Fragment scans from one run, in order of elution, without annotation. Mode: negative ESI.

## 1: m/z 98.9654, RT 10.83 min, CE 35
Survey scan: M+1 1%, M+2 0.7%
strong (>30%): 54.001 66.037 70.886

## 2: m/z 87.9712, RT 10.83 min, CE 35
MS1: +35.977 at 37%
strong (>30%): 64.082 70.945 77.097

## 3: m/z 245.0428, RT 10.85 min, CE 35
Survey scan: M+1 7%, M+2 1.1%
strong (>30%): 78.958 152.995 171.006 245.043
weak (<5%): 96.968

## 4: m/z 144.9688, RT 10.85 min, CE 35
strong (>30%): 72.942 74.939 83.049 101.060
medium (5-30%): 62.969 67.930 73.028 81.907 89.968 118.040 134.857

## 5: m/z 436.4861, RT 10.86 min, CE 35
strong (>30%): 70.945 72.942 123.948 125.945 140.975 142.972 195.975 219.233
medium (5-30%): 63.048 72.969 87.971 97.122 126.042 288.803 355.028 366.402

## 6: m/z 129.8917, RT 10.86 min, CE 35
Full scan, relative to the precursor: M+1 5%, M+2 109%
strong (>30%): 129.892
weak (<5%): 65.013

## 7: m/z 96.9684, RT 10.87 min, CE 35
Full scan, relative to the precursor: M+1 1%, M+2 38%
strong (>30%): 57.963 60.992 62.217 67.943 76.598 84.147

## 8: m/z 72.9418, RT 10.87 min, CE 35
strong (>30%): 72.942
medium (5-30%): 57.628 68.004

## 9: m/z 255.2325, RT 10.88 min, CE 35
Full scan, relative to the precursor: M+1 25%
strong (>30%): 255.233
weak (<5%): 57.964 70.016 72.942 73.052 198.953 220.015 241.991

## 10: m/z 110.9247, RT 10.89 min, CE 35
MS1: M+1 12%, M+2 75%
strong (>30%): 110.925
weak (<5%): 54.056 77.021 80.990 88.056

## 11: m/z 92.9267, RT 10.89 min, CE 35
strong (>30%): 92.927
weak (<5%): 65.013 66.940

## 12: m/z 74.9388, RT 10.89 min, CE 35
strong (>30%): 74.939
medium (5-30%): 58.590 59.966 62.101 64.593 64.602 64.651 67.408 73.344

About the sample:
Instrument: Q Exactive
Dose: 90 nM
Treatment: 13C7,15N-labelled homarine
Time: 96 hours
Latitude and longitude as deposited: 48.15 N, 123.01 W
Material: marine particulate matter on filter
Method: HILIC negative mode DDA
Setting: Puget Sound seawater, 8 m depth, summer
Project: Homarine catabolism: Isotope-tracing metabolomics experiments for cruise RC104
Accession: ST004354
